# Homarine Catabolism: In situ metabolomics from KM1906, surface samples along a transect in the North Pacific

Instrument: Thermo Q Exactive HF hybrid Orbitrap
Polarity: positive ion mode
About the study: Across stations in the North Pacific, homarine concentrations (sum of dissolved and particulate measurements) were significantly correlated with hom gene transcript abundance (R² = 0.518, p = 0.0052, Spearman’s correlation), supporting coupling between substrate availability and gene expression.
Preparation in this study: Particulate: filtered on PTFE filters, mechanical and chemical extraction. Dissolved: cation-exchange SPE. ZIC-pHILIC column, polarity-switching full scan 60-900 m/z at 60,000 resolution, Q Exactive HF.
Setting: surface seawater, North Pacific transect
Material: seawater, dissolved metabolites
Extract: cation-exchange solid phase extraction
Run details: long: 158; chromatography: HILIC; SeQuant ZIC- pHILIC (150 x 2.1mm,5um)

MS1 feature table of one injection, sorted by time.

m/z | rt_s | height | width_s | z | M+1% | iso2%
330.264 | 459 | 1.6e4 | 11 | - | - | -
209.013 | 459 | 1.5e4 | 7 | - | - | -
142.080 | 460 | 5.3e4 | 7 | - | - | -
84.058 | 460 | 2.7e4 | 70 | - | - | -
133.072 | 460 | 2.5e4 | 11 | - | - | -
98.091 | 460 | 2.3e4 | 14 | - | - | -
106.053 | 460 | 2.1e4 | 23 | - | - | -
332.186 | 460 | 2.0e4 | 76 | - | - | -
708.512 | 460 | 1.9e4 | 23 | - | - | -
402.885 | 460 | 1.5e4 | 8 | - | - | -
128.071 | 461 | 6.6e4 | 7 | - | - | -
191.054 | 461 | 5.0e4 | 20 | - | - | -
113.071 | 461 | 1.5e4 | 7 | - | - | -
191.045 | 462 | 3.0e4 | 8 | - | - | -
244.264 | 462 | 1.6e4 | 17 | - | - | -
141.034 | 463 | 3.8e4 | 24 | - | - | -
191.139 | 463 | 2.8e4 | 21 | - | - | -
248.164 | 463 | 1.9e4 | 197 | - | - | -
425.267 | 463 | 1.6e4 | 13 | - | - | -
153.091 | 463 | 1.5e4 | 25 | - | - | -
209.154 | 463 | 1.5e4 | 9 | - | - | -
93.138 | 464 | 3.9e4 | 23 | - | - | -
100.051 | 464 | 2.1e4 | 23 | - | - | -
141.091 | 464 | 2.0e4 | 7 | - | - | -
155.107 | 464 | 1.8e4 | 32 | - | - | -
164.046 | 465 | 2.3e4 | 24 | - | - | -
520.356 | 465 | 2.2e4 | 34 | - | - | -
141.984 | 466 | 1.6e4 | 13 | - | - | -
142.080 | 467 | 3.9e4 | 10 | - | - | -
416.374 | 467 | 1.9e4 | 28 | - | - | -
239.129 | 467 | 1.6e4 | 21 | - | - | -
174.055 | 468 | 4.7e4 | 21 | - | - | -
536.166 | 468 | 2.8e4 | 13 | - | - | -
371.328 | 468 | 1.9e4 | 9 | - | - | -
295.059 | 468 | 1.7e4 | 20 | - | - | -
145.986 | 468 | 1.5e4 | 11 | - | - | -
123.117 | 470 | 1.8e4 | 32 | - | - | -
94.029 | 471 | 1.5e4 | 17 | - | - | -
198.149 | 472 | 1.8e4 | 60 | - | - | -
111.045 | 473 | 4.9e4 | 23 | - | - | -
240.919 | 473 | 3.1e4 | 41 | - | - | -
357.099 | 473 | 2.1e4 | 73 | - | - | -
168.946 | 474 | 5.6e4 | 40 | - | - | -
264.160 | 474 | 1.5e4 | 23 | - | - | -
138.137 | 474 | 4.1e4 | 23 | - | - | -
82.066 | 474 | 1.6e4 | 25 | - | - | -
319.055 | 475 | 1.9e4 | 43 | - | - | -
125.082 | 475 | 1.7e4 | 37 | - | - | -
200.071 | 477 | 4.5e4 | 17 | - | - | -
108.081 | 477 | 2.2e4 | 14 | - | - | -
252.025 | 477 | 1.9e4 | 33 | - | - | -
95.019 | 477 | 1.8e4 | 33 | - | - | -
126.092 | 477 | 1.8e4 | 15 | - | - | -
338.870 | 477 | 1.5e4 | 9 | - | - | -
127.051 | 477 | 6.5e4 | 23 | - | - | -
96.056 | 477 | 4.3e4 | 20 | - | - | -
120.056 | 477 | 4.1e4 | 19 | - | - | -
123.056 | 477 | 3.7e4 | 6 | - | - | -
85.052 | 477 | 2.5e4 | 25 | - | - | -
106.066 | 477 | 2.4e4 | 17 | - | - | -
73.040 | 477 | 1.7e4 | 14 | - | - | -
114.055 | 477 | 1.5e4 | 14 | - | - | -
206.140 | 478 | 4.1e4 | 158 | - | - | -
188.027 | 478 | 2.8e4 | 39 | - | - | -
680.481 | 478 | 1.9e4 | 36 | - | - | -
162.111 | 478 | 1.8e4 | 16 | - | - | -
134.097 | 478 | 1.7e4 | 6 | - | - | -
141.066 | 479 | 2.3e4 | 32 | - | - | -
80.949 | 479 | 2.0e4 | 33 | - | - | -
98.061 | 479 | 1.6e4 | 39 | - | - | -
262.144 | 480 | 1.7e4 | 19 | - | - | -
148.040 | 481 | 2.3e4 | 56 | - | - | -
422.870 | 481 | 1.9e4 | 14 | - | - | -
230.098 | 481 | 1.8e4 | 15 | - | - | -
250.051 | 482 | 5.1e4 | 58 | - | - | -
234.918 | 482 | 5.1e4 | 38 | - | - | -
109.040 | 482 | 2.4e4 | 22 | - | - | -
142.997 | 482 | 1.8e4 | 12 | - | - | -
113.046 | 482 | 1.7e4 | 16 | - | - | -
141.955 | 482 | 1.6e4 | 8 | - | - | -
402.885 | 482 | 1.6e4 | 29 | - | - | -
138.055 | 483 | 5.9e4 | 22 | - | - | -
356.881 | 483 | 4.8e4 | 44 | - | - | -
252.080 | 483 | 2.3e4 | 19 | - | - | -
324.218 | 483 | 2.1e4 | 29 | - | - | -
279.903 | 483 | 1.9e4 | 38 | - | - | -
124.040 | 483 | 1.9e4 | 37 | - | - | -
362.024 | 483 | 1.6e4 | 29 | - | - | -
176.140 | 484 | 2.7e4 | 51 | - | - | -
234.134 | 484 | 1.8e4 | 40 | - | - | -
244.264 | 484 | 1.6e4 | 12 | - | - | -
106.972 | 484 | 1.6e4 | 6 | - | - | -
183.150 | 484 | 1.6e4 | 9 | - | - | -
137.082 | 484 | 1.5e4 | 6 | - | - | -
78.956 | 485 | 2.2e4 | 41 | - | - | -
213.094 | 485 | 1.7e4 | 5 | - | - | -
217.061 | 485 | 1.6e4 | 24 | - | - | -
216.066 | 486 | 4.6e4 | 27 | - | - | -
300.885 | 486 | 4.1e4 | 34 | - | - | -
68.050 | 486 | 2.2e4 | 32 | - | - | -
193.134 | 486 | 2.1e4 | 84 | - | - | -
60.058 | 487 | 3.7e4 | 78 | - | - | -
208.181 | 487 | 2.0e4 | 19 | - | - | -
86.036 | 487 | 1.9e4 | 18 | - | - | -
126.067 | 487 | 1.7e4 | 22 | - | - | -
284.295 | 488 | 1.7e4 | 8 | - | - | -
445.166 | 489 | 2.5e4 | 55 | - | - | -
203.966 | 489 | 1.7e4 | 21 | - | - | -
178.108 | 489 | 1.7e4 | 21 | - | - | -
126.092 | 489 | 1.5e4 | 22 | - | - | -
378.863 | 490 | 2.3e4 | 30 | - | - | -
162.929 | 490 | 1.8e4 | 42 | - | - | -
165.139 | 490 | 1.5e4 | 12 | - | - | -
109.077 | 491 | 2.5e4 | 30 | - | - | -
166.975 | 491 | 2.4e4 | 28 | - | - | -
127.087 | 491 | 2.3e4 | 135 | - | - | -
122.072 | 491 | 2.0e4 | 14 | - | - | -
205.964 | 491 | 1.8e4 | 17 | - | - | -
158.097 | 491 | 1.7e4 | 15 | - | - | -
136.076 | 491 | 1.5e4 | 18 | - | - | -
171.138 | 491 | 3.3e4 | 46 | - | - | -
340.042 | 491 | 2.0e4 | 8 | - | - | -
338.870 | 491 | 1.9e4 | 12 | - | - | -
289.249 | 491 | 1.8e4 | 37 | - | - | -
98.090 | 491 | 1.8e4 | 9 | - | - | -
142.080 | 492 | 3.0e4 | 19 | - | - | -
360.181 | 492 | 2.0e4 | 71 | - | - | -
202.922 | 492 | 1.9e4 | 30 | - | - | -
552.871 | 492 | 1.7e4 | 15 | - | - | -
188.032 | 492 | 1.6e4 | 52 | - | - | -
168.066 | 493 | 3.8e4 | 20 | - | - | -
411.057 | 493 | 1.7e4 | 37 | - | - | -
129.103 | 494 | 1.9e4 | 72 | - | - | -
416.848 | 494 | 1.6e4 | 37 | - | - | -
222.113 | 495 | 7.3e4 | 19 | - | - | -
164.054 | 495 | 2.2e4 | 16 | - | - | -
397.917 | 495 | 1.9e4 | 14 | - | - | -
313.176 | 495 | 1.6e4 | 50 | - | - | -
159.065 | 495 | 1.5e4 | 24 | - | - | -
117.066 | 496 | 2.5e4 | 35 | - | - | -
160.181 | 496 | 1.8e4 | 10 | - | - | -
183.150 | 496 | 1.5e4 | 14 | - | - | -
128.071 | 496 | 1.5e4 | 18 | - | - | -
193.010 | 497 | 2.8e4 | 24 | - | - | -
227.317 | 497 | 2.0e4 | 38 | - | - | -
395.920 | 497 | 1.9e4 | 36 | - | - | -
261.144 | 497 | 1.8e4 | 37 | - | - | -
259.170 | 497 | 1.7e4 | 12 | - | - | -
126.128 | 497 | 1.6e4 | 22 | - | - | -
101.060 | 498 | 2.1e4 | 42 | - | - | -
128.144 | 498 | 1.9e4 | 68 | - | - | -
343.155 | 498 | 1.5e4 | 34 | - | - | -
265.177 | 499 | 7.6e4 | 78 | - | - | -
111.056 | 499 | 6.1e4 | 28 | - | - | -
185.092 | 499 | 2.4e4 | 21 | - | - | -
230.065 | 499 | 1.6e4 | 25 | - | - | -
105.068 | 500 | 1.8e4 | 34 | - | - | -
130.123 | 500 | 1.8e4 | 26 | - | - | -
106.075 | 500 | 1.7e4 | 43 | - | - | -
198.128 | 501 | 1.7e4 | 33 | - | - | -
172.133 | 501 | 1.7e4 | 15 | - | - | -
227.319 | 502 | 2.3e4 | 49 | - | - | -
153.091 | 502 | 1.7e4 | 101 | - | - | -
228.144 | 502 | 1.7e4 | 16 | - | - | -
156.038 | 503 | 2.3e4 | 16 | - | - | -
456.884 | 503 | 1.8e4 | 29 | - | - | -
153.102 | 503 | 1.8e4 | 14 | - | - | -
284.295 | 503 | 1.5e4 | 10 | - | - | -
147.973 | 504 | 4.0e4 | 10 | - | - | -
207.049 | 504 | 3.5e4 | 21 | - | - | -
164.046 | 504 | 2.6e4 | 18 | - | - | -
332.710 | 504 | 2.0e4 | 6 | - | - | -
241.960 | 504 | 1.9e4 | 9 | - | - | -
441.889 | 504 | 1.7e4 | 10 | - | - | -
164.890 | 504 | 1.7e4 | 17 | - | - | -
171.186 | 504 | 1.5e4 | 31 | - | - | -
154.057 | 505 | 6.3e4 | 19 | - | - | -
537.166 | 505 | 1.5e4 | 17 | - | - | -
335.987 | 506 | 5.0e4 | 22 | - | - | -
77.039 | 506 | 3.4e4 | 84 | - | - | -
156.051 | 506 | 3.3e4 | 18 | - | - | -
107.050 | 506 | 3.1e4 | 24 | - | - | -
439.892 | 506 | 2.6e4 | 17 | - | - | -
189.066 | 506 | 2.6e4 | 21 | - | - | -
258.118 | 506 | 2.5e4 | 23 | - | - | -
113.033 | 506 | 2.0e4 | 18 | - | - | -
95.019 | 506 | 1.9e4 | 10 | - | - | -
132.066 | 506 | 1.9e4 | 20 | - | - | -
142.080 | 506 | 1.8e4 | 9 | - | - | -
420.847 | 506 | 1.7e4 | 11 | - | - | -
225.087 | 506 | 1.6e4 | 12 | - | - | -
213.094 | 506 | 1.5e4 | 5 | - | - | -
337.983 | 507 | 5.0e4 | 25 | - | - | -
162.113 | 507 | 3.6e4 | 19 | - | - | -
114.055 | 507 | 2.3e4 | 19 | - | - | -
123.028 | 507 | 1.5e4 | 8 | - | - | -
123.085 | 508 | 7.7e4 | 20 | - | - | -
165.924 | 508 | 4.3e4 | 19 | - | - | -
149.971 | 508 | 3.6e4 | 20 | - | - | -
138.028 | 508 | 3.3e4 | 13 | - | - | -
